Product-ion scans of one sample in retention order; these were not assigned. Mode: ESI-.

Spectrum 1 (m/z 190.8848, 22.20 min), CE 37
ABUNDANT at m/z 190.885	174.890.
LOW ABUNDANCE at m/z 97.875	55.985.

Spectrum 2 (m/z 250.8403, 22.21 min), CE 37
ABUNDANT at m/z 100.946.
LESS ABUNDANT at m/z 250.840	126.905.
LOW ABUNDANCE at m/z 179.506	72.773.

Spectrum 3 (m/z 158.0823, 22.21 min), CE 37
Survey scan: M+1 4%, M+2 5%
ABUNDANT at m/z 72.046.
LESS ABUNDANT at m/z 158.083.

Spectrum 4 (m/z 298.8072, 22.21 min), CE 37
ABUNDANT at m/z 126.905.
LESS ABUNDANT at m/z 266.708	248.834	59.166.

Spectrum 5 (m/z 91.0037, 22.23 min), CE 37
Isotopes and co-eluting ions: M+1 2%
ABUNDANT at m/z 72.355	66.699	51.696.

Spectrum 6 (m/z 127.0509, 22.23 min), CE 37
ABUNDANT at m/z 126.905.
LOW ABUNDANCE at m/z 127.048.

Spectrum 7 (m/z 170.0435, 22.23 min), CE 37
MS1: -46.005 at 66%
ABUNDANT at m/z 102.056.
LESS ABUNDANT at m/z 170.047	95.132	80.980	70.030.

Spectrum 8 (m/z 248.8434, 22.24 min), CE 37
ABUNDANT at m/z 98.949.
LESS ABUNDANT at m/z 248.843	126.905.
LOW ABUNDANCE at m/z 112.986.

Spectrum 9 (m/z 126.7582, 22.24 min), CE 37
ABUNDANT at m/z 126.905.
LOW ABUNDANCE at m/z 127.050.

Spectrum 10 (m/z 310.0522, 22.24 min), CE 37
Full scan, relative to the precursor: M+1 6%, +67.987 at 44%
ABUNDANT at m/z 174.077	170.043	126.905	102.056.
LESS ABUNDANT at m/z 62.928	59.079.

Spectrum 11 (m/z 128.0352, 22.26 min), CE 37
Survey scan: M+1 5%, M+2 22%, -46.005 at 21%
ABUNDANT at m/z 128.035.
LESS ABUNDANT at m/z 108.640	67.467.

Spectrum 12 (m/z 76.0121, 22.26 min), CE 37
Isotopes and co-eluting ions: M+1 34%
ABUNDANT at m/z 76.012.
LESS ABUNDANT at m/z 64.992	52.337.

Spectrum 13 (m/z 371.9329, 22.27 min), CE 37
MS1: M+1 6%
ABUNDANT at m/z 126.905.

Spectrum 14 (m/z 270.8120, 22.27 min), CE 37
ABUNDANT at m/z 126.905.
LOW ABUNDANCE at m/z 270.812	220.698	118.100	73.469	58.112.

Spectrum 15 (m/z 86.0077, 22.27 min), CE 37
ABUNDANT at m/z 86.008	83.357	80.148	77.827	76.194	67.133	61.280.

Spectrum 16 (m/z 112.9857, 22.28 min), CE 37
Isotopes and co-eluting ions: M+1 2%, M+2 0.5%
ABUNDANT at m/z 68.996.
LOW ABUNDANCE at m/z 112.986	84.991	58.945.

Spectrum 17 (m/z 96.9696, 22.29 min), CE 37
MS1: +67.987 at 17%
ABUNDANT at m/z 78.959.
LESS ABUNDANT at m/z 96.970.

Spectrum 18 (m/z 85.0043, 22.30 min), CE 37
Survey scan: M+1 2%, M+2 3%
ABUNDANT at m/z 85.004.
LESS ABUNDANT at m/z 57.993.

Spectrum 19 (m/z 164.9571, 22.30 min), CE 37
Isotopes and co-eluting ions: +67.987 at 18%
ABUNDANT at m/z 96.970	78.959.
LESS ABUNDANT at m/z 121.030.

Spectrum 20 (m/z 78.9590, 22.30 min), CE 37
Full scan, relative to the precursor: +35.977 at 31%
ABUNDANT at m/z 78.959.
LOW ABUNDANCE at m/z 79.030	78.919.

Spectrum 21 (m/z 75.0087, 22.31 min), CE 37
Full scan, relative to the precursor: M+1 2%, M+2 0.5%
ABUNDANT at m/z 75.009.
LESS ABUNDANT at m/z 72.993.

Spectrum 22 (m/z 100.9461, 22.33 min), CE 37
ABUNDANT at m/z 100.946.
LOW ABUNDANCE at m/z 84.951.

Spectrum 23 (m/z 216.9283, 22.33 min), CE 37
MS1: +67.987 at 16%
ABUNDANT at m/z 96.970	78.959.
LESS ABUNDANT at m/z 198.918.

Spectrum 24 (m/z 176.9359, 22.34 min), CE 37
ABUNDANT at m/z 78.959.
LESS ABUNDANT at m/z 176.936	158.926.

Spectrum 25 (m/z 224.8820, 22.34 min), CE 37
ABUNDANT at m/z 126.905.
LOW ABUNDANCE at m/z 224.883.

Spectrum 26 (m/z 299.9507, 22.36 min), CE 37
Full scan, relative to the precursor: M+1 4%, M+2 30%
ABUNDANT at m/z 98.949.
LOW ABUNDANCE at m/z 126.905	71.168.

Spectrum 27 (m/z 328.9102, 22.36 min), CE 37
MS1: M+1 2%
ABUNDANT at m/z 126.905.

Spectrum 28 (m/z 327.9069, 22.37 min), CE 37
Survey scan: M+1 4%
ABUNDANT at m/z 126.905.
LOW ABUNDANCE at m/z 254.817.

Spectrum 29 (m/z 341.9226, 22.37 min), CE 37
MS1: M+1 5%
ABUNDANT at m/z 126.905.
LOW ABUNDANCE at m/z 254.816.

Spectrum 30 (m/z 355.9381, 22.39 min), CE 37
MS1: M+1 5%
ABUNDANT at m/z 126.905.
LOW ABUNDANCE at m/z 254.817.

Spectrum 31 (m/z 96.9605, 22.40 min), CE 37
ABUNDANT at m/z 78.959.
LOW ABUNDANCE at m/z 96.960.

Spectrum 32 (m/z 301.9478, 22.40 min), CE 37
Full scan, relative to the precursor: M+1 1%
ABUNDANT at m/z 100.946.
LOW ABUNDANCE at m/z 101.378	85.951	72.263	66.920.

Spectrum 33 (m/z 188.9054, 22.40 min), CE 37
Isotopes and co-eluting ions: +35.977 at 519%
ABUNDANT at m/z 126.905.
LESS ABUNDANT at m/z 154.079	80.572.

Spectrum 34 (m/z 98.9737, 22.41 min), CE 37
ABUNDANT at m/z 82.954	80.963.
LESS ABUNDANT at m/z 78.959.

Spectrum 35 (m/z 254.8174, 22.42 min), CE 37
ABUNDANT at m/z 126.905.
LESS ABUNDANT at m/z 254.818.

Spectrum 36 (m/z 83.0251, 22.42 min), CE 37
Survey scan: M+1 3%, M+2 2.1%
ABUNDANT at m/z 83.025.
LOW ABUNDANCE at m/z 68.859	60.441	51.840.

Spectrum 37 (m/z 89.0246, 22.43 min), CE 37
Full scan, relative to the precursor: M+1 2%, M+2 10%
ABUNDANT at m/z 89.024.
LESS ABUNDANT at m/z 72.134	66.017	58.857.

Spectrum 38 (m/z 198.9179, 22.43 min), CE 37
ABUNDANT at m/z 78.959.
LOW ABUNDANCE at m/z 198.919.

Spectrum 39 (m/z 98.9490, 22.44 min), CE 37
ABUNDANT at m/z 98.949.
LOW ABUNDANCE at m/z 82.954	80.963	78.959.

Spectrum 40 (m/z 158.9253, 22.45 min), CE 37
ABUNDANT at m/z 158.925	78.959.
LOW ABUNDANCE at m/z 153.166	112.986	73.041.

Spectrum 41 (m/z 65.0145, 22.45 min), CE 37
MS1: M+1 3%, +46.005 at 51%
ABUNDANT at m/z 65.015.
LOW ABUNDANCE at m/z 53.000.

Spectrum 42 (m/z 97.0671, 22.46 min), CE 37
ABUNDANT at m/z 78.959.

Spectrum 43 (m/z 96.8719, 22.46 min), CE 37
ABUNDANT at m/z 78.959.

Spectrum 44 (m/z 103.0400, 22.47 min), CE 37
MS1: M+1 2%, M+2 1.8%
ABUNDANT at m/z 59.014.
LESS ABUNDANT at m/z 103.040	72.360.
LOW ABUNDANCE at m/z 72.357	61.544.

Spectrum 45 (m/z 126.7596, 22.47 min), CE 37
ABUNDANT at m/z 126.905.

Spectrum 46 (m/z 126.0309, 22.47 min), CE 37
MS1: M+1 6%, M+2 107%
ABUNDANT at m/z 126.031.
LESS ABUNDANT at m/z 106.663	87.457	70.290	68.734	67.118.

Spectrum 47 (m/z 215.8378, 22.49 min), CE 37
ABUNDANT at m/z 215.838	126.905.
LOW ABUNDANCE at m/z 168.169	53.979.

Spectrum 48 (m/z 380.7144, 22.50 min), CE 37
ABUNDANT at m/z 126.905.
LESS ABUNDANT at m/z 380.715.

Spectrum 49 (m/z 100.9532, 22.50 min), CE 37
ABUNDANT at m/z 84.951.

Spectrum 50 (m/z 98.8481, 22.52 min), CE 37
ABUNDANT at m/z 82.954	80.963.

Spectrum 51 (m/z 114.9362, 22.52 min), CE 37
ABUNDANT at m/z 114.936.
LOW ABUNDANCE at m/z 94.275	78.745.

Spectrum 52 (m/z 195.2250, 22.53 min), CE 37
ABUNDANT at m/z 96.970	78.959.
LESS ABUNDANT at m/z 176.936.
LOW ABUNDANCE at m/z 158.926.

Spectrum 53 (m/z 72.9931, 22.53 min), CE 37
ABUNDANT at m/z 72.993.
LESS ABUNDANT at m/z 55.247.

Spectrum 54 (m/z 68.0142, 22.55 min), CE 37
ABUNDANT at m/z 68.014	50.003.

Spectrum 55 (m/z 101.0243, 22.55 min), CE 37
ABUNDANT at m/z 84.951.

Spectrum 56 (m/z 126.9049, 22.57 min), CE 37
ABUNDANT at m/z 126.905.

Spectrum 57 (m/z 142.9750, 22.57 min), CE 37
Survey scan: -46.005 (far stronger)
ABUNDANT at m/z 139.615	131.503	116.026	111.387	107.539	72.232	65.073	62.560	53.581.

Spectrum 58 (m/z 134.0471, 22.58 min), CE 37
ABUNDANT at m/z 134.047.
LESS ABUNDANT at m/z 107.036.
LOW ABUNDANCE at m/z 110.369	76.218.

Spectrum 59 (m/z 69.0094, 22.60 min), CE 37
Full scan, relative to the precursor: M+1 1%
ABUNDANT at m/z 69.009.
LOW ABUNDANCE at m/z 53.298.

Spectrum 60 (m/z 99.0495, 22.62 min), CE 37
ABUNDANT at m/z 82.954.
LESS ABUNDANT at m/z 80.963	78.959.

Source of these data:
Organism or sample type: Mus musculus
MS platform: Thermo Q Exactive Plus Orbitrap
Preparation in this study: Hepatocytes extracted on dry ice with 80:20 methanol:water, dried, reconstituted in acetonitrile:methanol:water; mixed mode HILICpak VT50 2D column, Q Exactive Plus, negative ESI, full MS 65-975 m/z.
Treatment: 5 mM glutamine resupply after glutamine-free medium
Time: 60 min after glutamine
Material: primary hepatocytes
Genotype: GLS2 knockout
Sample: chromatography: Other; HILICpak VT50 2D column (150 mm x 2.0 mm, 5 µm particle size, Shodex, Japan)
Title: GLS2KO vs WT mouse hepatocytes
Accession: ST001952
